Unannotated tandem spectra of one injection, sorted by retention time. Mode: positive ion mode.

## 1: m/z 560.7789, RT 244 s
large [30-100%]: 132.1013,223.1075,231.1693,251.1015,287.1330,380.1456,381.1448,398.1653,493.2284
medium [5-30%]: 86.0944,136.0747,159.0882,173.1272,186.0860,187.1074,201.1210,215.1361,229.1544,245.1833,252.1026,263.1347,269.1292,270.1079,299.1655,301.1121,316.1493,352.1483,370.1693,371.1713,381.1789,399.1700,452.2139,469.2351,480.2168,494.2258,497.2335

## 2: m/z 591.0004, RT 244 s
large [30-100%]: 120.0817,233.1630,261.1600,573.3282
medium [5-30%]: 86.0960,129.1005,136.0797,201.0864,215.1373,216.1410,227.1758,229.1147,229.1526,231.0956,234.1666,244.0891,263.1389,279.1681,344.1406,344.1792,390.1996,457.2675,458.2453,460.2498,515.7947,529.7792,545.3311,556.7867,574.3414,575.3270,585.3345,586.2897,588.3246,588.8243,589.3494,590.9997

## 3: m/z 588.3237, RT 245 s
large [30-100%]: 120.0793,215.1373,231.0958,233.1647,302.1487,344.1793,588.3188
medium [5-30%]: 129.1008,199.1790,201.0864,213.1599,227.1740,229.1134,229.1542,232.0978,243.1328,245.1870,246.1867,247.1426,261.1575,263.1375,303.1549,318.1837,345.1826,356.2181,358.2664,429.2703,457.2666,458.2641,459.2708,460.2502,461.2655,494.2714,556.7968,573.3281,574.3384

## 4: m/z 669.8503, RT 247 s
large [30-100%]: 120.0805,166.0871,263.1381,313.1533,329.1426,656.3922,667.3438,667.8444
medium [5-30%]: 187.0689,212.1341,215.1378,227.1007,229.1514,276.1202,300.1551,311.1662,314.1588,328.1920,330.1429,347.1543,355.2687,369.2026,397.2156,414.2289,415.2588,441.2817,443.2321,539.2498,540.2331,548.2729,585.2980,638.3851,658.8329,667.3878,668.3436,669.8484

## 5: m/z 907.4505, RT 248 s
large [30-100%]: 343.1598,418.2272,490.2288,619.2736,907.4496
medium [5-30%]: 215.1388,229.1522,230.0758,272.1608,277.1181,289.1850,290.1932,315.1651,344.1684,391.2130,401.2038,434.2009,491.2278,548.2701,565.2986,566.2983,591.2701,620.2701,678.3698,733.3503,734.3497,759.3291,760.3351,776.3624,777.3646,864.4398,865.4409,889.4366,890.4212,891.4262,904.4271

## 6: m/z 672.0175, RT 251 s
large [30-100%]: 263.1375,323.1677
medium [5-30%]: 120.0805,129.1017,136.0779,159.0906,185.1622,212.1361,213.1538,226.1180,229.1129,229.1546,243.1306,260.1586,264.1406,295.1762,318.6637,324.1780,358.2012,413.2383,434.7210,443.2452,448.7306,497.2384,533.3031,542.2853,579.2988,585.2972,600.3194,600.8189,601.3347,669.3162,669.3549,669.6249,669.6920,670.3638

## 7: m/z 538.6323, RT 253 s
large [30-100%]: 263.1376
medium [5-30%]: 86.0973,120.0814,129.1005,166.0865,171.1112,173.1266,215.1385,229.1559,231.1120,240.1337,249.1174,258.1421,264.1406,284.1224
small [0-5%]: 102.0558,159.0846,184.0719,203.1446,206.1053,217.0869,241.1382,243.1290,247.1414,259.0901,265.1494,279.1693,296.0814,318.1698,334.1938,351.6943,356.2012,374.2153,440.2855,448.2115,454.1880

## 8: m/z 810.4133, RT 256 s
large [30-100%]: 415.2533,742.3785,810.4131
medium [5-30%]: 177.1036,185.0867,200.0934,215.1441,229.1588,243.1693,258.1410,263.1354,270.1796,276.1317,298.1795,314.1516,416.2561,417.2564,427.2339,562.3231,602.7889,614.3287,634.2359,645.3165,714.8788,729.0138,742.8782,749.2843,751.3794,751.8690,752.3881,799.3823,806.4556,807.4521,807.9631,808.3890,808.4465

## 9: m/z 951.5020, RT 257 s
large [30-100%]: 438.2253,458.2396,535.2850,557.3043,614.3352,632.3396,707.3248,729.3948,876.4641,951.5063
medium [5-30%]: 120.0785,312.1716,318.1459,341.1812,390.1883,415.2297,420.2185,430.2439,463.7433,489.2348,517.2662,536.2960,555.2934,560.2675,615.3359,633.3494,634.3498,730.3926,732.3670,733.3640,780.0872,829.4101,843.4576,877.4512,941.5170,948.4263

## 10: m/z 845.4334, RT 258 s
large [30-100%]: 415.2537,843.3799,843.6277,843.8796,845.4302
medium [5-30%]: 298.1726,416.2637,562.3256,563.3309,721.3482,730.8666,757.3633,778.3774,778.8915,786.9000,787.3755,841.9182,842.9375,843.1053,843.4425
small [0-5%]: 130.0639,185.0963,276.1295,347.1718,348.1714,615.2867,638.3423,643.2584,649.3202,703.3576,706.2845,707.8615,731.3533,829.3507,842.4680,842.8778

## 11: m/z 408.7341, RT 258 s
large [30-100%]: 227.1541,255.1487,272.1757
medium [5-30%]: 86.0991,90.0605,123.0543,129.1007,130.0720,159.0725,159.0948,187.0865,200.1405,201.1004,202.0807,215.1245,217.1185,225.0790,225.1814,230.0975,251.1305,269.1596,273.1812,287.1675,296.1428,296.1868,297.1509,298.1417,300.1697,312.1495,315.1654,324.1570,344.6640,357.1907,359.1441,369.1980,388.0959

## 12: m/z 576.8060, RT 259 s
large [30-100%]: 120.0808,219.1484,247.1396,362.2072,564.3156
medium [5-30%]: 129.1016,136.0772,171.1097,185.1256,185.1623,201.1230,202.0823,229.1219,229.1554,233.1613,245.1274,245.1882,256.1315,265.1534,288.2029,296.1258,298.1659,300.1364,300.1538,314.1450,326.1601,334.1458,352.1742,363.2061,385.2394,417.2487,429.2729,436.7089,445.2232,476.2080,573.2746

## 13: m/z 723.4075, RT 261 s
large [30-100%]: 187.1432,215.1390
medium [5-30%]: 129.1008,169.1326,212.1053,221.0735,229.1190,229.1572,263.1300,316.1441,317.1822,330.1631,359.1703,444.2006,656.3441,694.1346,713.0464,713.3942,720.0385,721.3983
small [0-5%]: 293.1154,334.1628,430.2522,557.3423,650.9964,693.8851,695.1473,713.7322,719.8863

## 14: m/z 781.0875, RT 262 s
large [30-100%]: 200.1396,228.1344,705.0441,705.3766,705.7117
medium [5-30%]: 226.1142,227.1694,229.1450,243.1066,263.1386,274.1297,297.1556,325.1868,326.1569,342.2010,383.2219,432.1868,562.2906,565.7057,585.5444,679.8525,688.3598,704.9416,705.1214,706.0499,706.3845,708.2661,721.8484,734.0467,777.4543,778.4166,778.8997,779.3414,779.4238,781.0762

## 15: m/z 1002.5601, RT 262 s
large [30-100%]: 782.4182,1002.5608
medium [5-30%]: 159.0872,373.1882,428.2552,486.2664,488.2766,517.2986,518.2913,543.2877,596.3203,600.3234,601.3178,630.3828,651.3394,668.3763,669.3356,669.3749,670.3275,687.3529,688.3544,754.4305,764.4130,765.4015,772.4523,783.4208,784.4099,800.4255,801.4368,816.4605,913.5139,914.5224
small [0-5%]: 454.2079,494.2948,542.3397,896.5037

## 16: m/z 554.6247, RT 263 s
large [30-100%]: 120.0808,276.1329,389.2183
medium [5-30%]: 136.0744,165.1015,166.0874,184.0711,185.0547,202.0818,213.1572,229.1512,230.0775,248.1354,259.1083,277.1338,279.1674,343.1615,390.2195,446.2740
small [0-5%]: 87.0546,104.0546,159.0921,243.1319,370.1797,371.2443,373.1895,386.1669,403.8115,408.2271,517.3168,520.2757,522.8041,537.2712,546.2959,548.9573,552.8836

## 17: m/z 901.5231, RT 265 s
large [30-100%]: 415.2187,528.3013,641.3851,770.4307,901.5206
medium [5-30%]: 159.0900,215.1393,215.8239,243.1351,268.1638,314.1697,342.2118,356.2156,416.2208,427.2539,443.2179,469.2974,487.3141,500.3020,510.2875,529.3048,556.2971,613.3870,623.3786,629.3491,642.3850,657.3524,658.3477,742.4322,743.4340,752.4224,771.4316
small [0-5%]: 302.1310,430.1477,441.2844,753.4156

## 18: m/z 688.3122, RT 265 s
large [30-100%]: 159.0910,240.0973,301.1547,318.1803,371.1391,557.2175
medium [5-30%]: 104.0537,120.0823,130.0639,160.0943,170.0591,187.0851,212.1028,290.1309,291.1313,295.1396,318.1267,343.1420,372.1376,529.2206,558.2188
small [0-5%]: 129.0701,136.0760,229.1549,272.1756,302.1597,319.1325,319.1776,344.1467,417.7141,449.2164,512.1965,530.2331,530.2687,540.1864,559.2105

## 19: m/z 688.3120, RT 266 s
large [30-100%]: 159.0921,240.0966,318.1815
medium [5-30%]: 86.0980,104.0543,120.0835,130.0641,136.0769,160.0960,173.1278,187.0891,201.1199,212.1034,215.1413,247.1143,263.1403,290.1360,295.1414,301.1533,302.1590,318.1261,343.1422,371.1390,372.1447,529.2218,530.2229,557.2182
small [0-5%]: 110.0744,129.1028,132.0808,195.0789,216.1084,241.1032,299.1628,417.7146,558.2188

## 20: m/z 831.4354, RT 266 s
large [30-100%]: 831.4355
medium [5-30%]: 132.1033,215.1366,229.1531,230.1559,271.1422,292.1595,366.1665,384.2241,403.1636,415.2162,430.2434,485.2599,489.2719,600.3187,601.3040,709.3766,714.8626,729.4067,736.3557,827.9703,828.4590,828.9359,828.9842,829.4656
small [0-5%]: 228.1347,274.1472,410.2379,485.7383,487.2308,514.3205,583.2885,699.4070,714.4218,800.7471,826.8784

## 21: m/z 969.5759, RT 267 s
large [30-100%]: 547.2859,548.2903,743.4068,969.5733
medium [5-30%]: 197.1282,738.4492,744.4164,745.4120,966.4937,967.5144
small [0-5%]: 121.0871,215.1335,227.1756,232.1292,245.1268,316.1667,324.2263,365.2107,380.1988,395.3058,423.3006,424.2989,429.7424,430.2143,501.1821,529.2626,530.2626,542.3417,558.3092,626.3322,643.2616,739.4669,743.4944,756.3466,965.4733,967.4904

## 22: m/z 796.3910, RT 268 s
large [30-100%]: 229.1542,437.2024
medium [5-30%]: 159.0865,169.1334,197.1290,213.0876,215.1379,242.1454,263.1426,300.1622,316.1259,316.1634,348.1940,350.1339,373.1505,379.2074,391.1994,438.2021,458.2394,486.2387,492.2440,534.2700,547.2811,556.2193,568.2514,572.3005,583.2904,600.8120,664.3225,682.3455,683.3621,713.8759,714.3710,766.3920,770.9055,794.4136

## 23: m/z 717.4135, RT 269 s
large [30-100%]: 246.0900,359.1753,472.2582,571.3234,717.4158
medium [5-30%]: 86.0962,159.0904,217.1431,229.0610,229.1128,229.1564,243.1334,245.1265,263.1383,264.1451,326.2437,341.2183,356.2148,358.2151,360.1753,440.2815,444.2714,455.2407,458.2409,471.3028,473.2574,473.2928,474.2433,526.3048,543.3323,554.2987,570.3604,572.3234,600.3512,601.3419,710.9133

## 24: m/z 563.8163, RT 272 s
large [30-100%]: 86.0971,87.0988,120.0831,128.1201,132.0983,136.0734,155.0805,159.0912,173.1286,185.0527,201.1198,202.0829,221.1362,227.1490,229.1556,233.1212,244.1347,246.1351,262.1611,263.1424,269.0454,294.1425,302.1490,312.1519,351.6961,367.6864,369.2821,398.2469,453.1742,459.7208,502.7042,507.1582,510.2462,542.8076,549.7980,550.6372

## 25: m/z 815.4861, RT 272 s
large [30-100%]: 344.1790,571.3015,684.3997,815.4789
medium [5-30%]: 120.0830,229.1200,229.1530,245.1881,265.1504,315.1648,339.2085,345.1777,369.1858,385.2152,491.2494,510.2536,553.2944,554.2868,554.3123,572.3021,588.3548,589.3785,632.3311,662.8641,685.4013,700.8591,718.3091,742.3682,759.0500,768.4135,776.0618,808.8845,812.4291,812.9018,813.3933,813.8333

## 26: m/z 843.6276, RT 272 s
large [30-100%]: 839.9702,840.4559,843.6200
medium [5-30%]: 159.0962,187.1437,201.1263,258.1068,286.1420,412.2063,423.6877,441.2224,465.2512,475.7556,570.3197,683.3224,715.4069,715.8511,729.0208,744.2482,776.7533,780.6363,788.8669,814.7510,823.6201,831.6516,837.4001,839.3964,839.4521,840.0687,840.3757,840.9614,841.3749,841.4182,841.7416,841.9240

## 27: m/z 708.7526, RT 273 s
large [30-100%]: 120.0654,129.1018,219.1384,229.1165,326.2451,342.2032,404.2502,455.2961,517.3315,577.8123,635.7056,636.3755,688.4427,690.4033,690.9069
medium [5-30%]: 186.1242,227.1816,263.1392,277.1563,279.1675,285.1947,313.2211,341.2184,376.2238,429.2737,435.2562,518.3393,526.3378,568.3726,625.3993,633.8665,634.3571,636.7075,668.7291,687.4683,702.7336

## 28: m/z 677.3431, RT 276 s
large [30-100%]: 120.0799,202.0823,331.1403,349.1501,448.2180,564.3145,677.3422
medium [5-30%]: 121.0836,157.0609,174.0872,184.0742,203.0850,219.1471,229.1534,235.1101,247.1376,288.2027,304.1302,321.1545,332.1254,350.1522,417.2455,449.2217,503.2603,565.3215,576.8063,577.3066,611.7874,612.2916,620.8299,643.4130,660.2686,668.3405,668.8312,669.3248,675.4037

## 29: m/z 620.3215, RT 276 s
large [30-100%]: 207.1113,235.1075,564.3177
medium [5-30%]: 84.0470,87.1042,113.0587,120.0818,121.0848,130.0792,132.0987,182.0609,208.1155,214.1211,215.1402,227.1692,228.1310,233.1596,236.1105,288.2065,334.1735,342.2114,397.2094,417.2463,447.1448,487.2088,499.3047,503.2722,546.2541,565.3307,566.2863,571.7612,577.3195,607.0759,618.3087,618.8177,620.3224

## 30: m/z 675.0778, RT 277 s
large [30-100%]: 120.0805,174.0854,202.0802,331.1390,349.1501,448.2149,564.3120,672.3030,673.3096
medium [5-30%]: 86.0983,132.1013,157.0641,184.0734,186.1269,201.1239,219.1475,229.1160,235.1055,263.1342,288.2032,321.1552,332.1307,360.1561,416.2858,417.2462,565.3119,566.3159,576.7984,577.3156,620.3516,643.4077,644.4221,668.3474,668.8345,669.3276,672.3653

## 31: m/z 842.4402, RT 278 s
large [30-100%]: 842.4402
medium [5-30%]: 120.0801,191.1085,229.1212,261.1587,276.1352,279.1688,364.1500,389.2203,440.2881,449.2345,477.2292,478.2310,521.2689,539.2936,540.2725,548.3236,576.3002,577.3035,615.3215,680.3437,689.8703,723.3730,759.9081,760.4018,760.9067,834.4328,836.4212,839.4460,840.4541
small [0-5%]: 440.2079,531.2830,617.2927,695.3612,746.3976,835.4427

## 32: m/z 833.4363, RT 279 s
large [30-100%]: 229.1517
medium [5-30%]: 173.0628,228.1364,230.1525,231.1102,248.1194,342.2380,346.6862,369.7004,408.6659,474.2493,475.2679,557.2835,571.2961,579.2523,601.3674,614.3220,632.3446,655.9006,671.3600,677.6649,712.6329,729.3848,741.9553,761.9217,775.8892,795.1129,821.7465,829.4002,829.9352,831.5013,831.5422,831.6778,831.7588,831.8464,833.4424

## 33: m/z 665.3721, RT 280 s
large [30-100%]: 173.1284,201.1249
medium [5-30%]: 86.0947,120.0814,136.0765,200.1384,202.1253,288.1538,332.1667,428.2879,429.2914,580.2899,588.8011,589.3034,591.3486,592.3493,636.3331,646.3488,659.3658,660.0389,665.3686
small [0-5%]: 86.1222,169.1005,174.1308,230.1130,233.1567,260.1576,260.2015,277.1588,385.2191,417.2479,579.7968,631.3397,645.3392,658.4036

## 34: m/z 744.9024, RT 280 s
large [30-100%]: 120.0803,246.0898,742.5592,742.7557,742.8661,742.9612,743.3602
medium [5-30%]: 201.0720,229.1585,245.1864,288.2036,316.1488,328.2245,333.1180,334.1339,446.1727,462.1732,480.1825,505.2761,510.3613,549.2855,556.3608,558.7668,564.3123,622.8015,647.3776,662.8165,668.2512,677.3429,678.1478,679.3600,690.2896,733.9053,734.3419,742.3409,743.1696

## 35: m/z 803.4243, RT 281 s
large [30-100%]: 263.1400
medium [5-30%]: 120.0808,161.0893,183.1830,214.1174,217.1491,219.1119,229.1520,245.0722,264.1405,293.1179,339.2155,376.2139,377.2223,418.2149,423.7389,430.1778,478.2269,499.2484,579.2191,621.8398,635.3247,655.3615,655.8526,658.3465,692.3526,704.3437,709.3974,720.8873,729.7409,730.0145,752.8954,773.4064,785.3819,800.4384,801.4006

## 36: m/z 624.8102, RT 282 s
large [30-100%]: 247.1113
medium [5-30%]: 185.1628,187.1413,213.1598,248.1132,285.1351,357.1816,622.0268
small [0-5%]: 244.1031,247.1758,249.1074,277.1618,311.1458,328.1821,334.1552,358.1733,360.1877,438.2285,438.5309,479.7543,487.2719,487.7536,488.2626,514.0909,529.2098,540.7496,547.0043,549.7890,551.9240,571.2275,573.9337,621.6089,624.8019

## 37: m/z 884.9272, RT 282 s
large [30-100%]: 884.9304
medium [5-30%]: 187.1051,219.1443,229.1535,251.1022,329.1476,363.1534,388.1117,434.1878,448.2191,449.2159,612.2892,626.2789,692.3180,736.7305,738.8655,747.3958,765.8582,784.1890,790.3900,796.8928,797.3788,802.7944,813.4012,820.1388,832.4100,832.9096,833.4020,840.9644,844.4448,858.9135,870.5014,875.9168,876.5128,881.9277,883.3676

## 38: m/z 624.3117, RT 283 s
large [30-100%]: 247.1094
medium [5-30%]: 120.0819,132.1055,185.1627,186.1666,187.1100,199.1755,201.1194,213.1569,213.1933,215.1419,229.1166,248.1126,387.1859,487.2570,501.2478,527.2617,622.0211
small [0-5%]: 147.1134,231.1723,244.1296,328.1869,350.1540,359.6924,397.2477,445.2390,451.7526,474.2329,500.2624,523.2874,574.7282,574.7943,577.3065,590.3169,624.3163

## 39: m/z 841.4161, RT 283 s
large [30-100%]: 440.2125,539.2773,540.2872,757.3906,797.3776,831.4279,839.4479,841.4131
medium [5-30%]: 187.1110,216.0976,217.1423,219.0957,246.0833,265.1471,276.1213,331.1391,342.2047,349.1452,381.1819,412.2151,413.2292,417.7128,477.2419,511.2821,512.2908,570.8140,703.8555,706.8774,742.8781,752.3796,756.9120,757.9051,786.3986,818.4569,834.4096,837.6941

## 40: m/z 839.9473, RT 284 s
large [30-100%]: 267.1303,539.2825,839.9459
medium [5-30%]: 202.0827,216.1007,347.1631,349.1515,350.1477,363.1612,381.1789,440.2131,477.2227,494.2576,511.2873,540.2891,583.8087,649.3620,649.8502,704.3531,704.8612,706.3704,706.8856,756.9121,757.4092,764.4345,766.7864,795.3212,830.4316,830.9410,831.4373,832.4138,832.8942,834.4066,836.1112,837.0253,837.4531

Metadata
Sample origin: Homo sapiens
Instrument: maXis
This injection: extract: ethyl acetate and methanol; clinical group: cystic fibrosis; material: sputum; method: Bruker maXis Impact II, C18 reversed-phase LC-MS/MS
Title: Longitudinal CF Sputum Samples
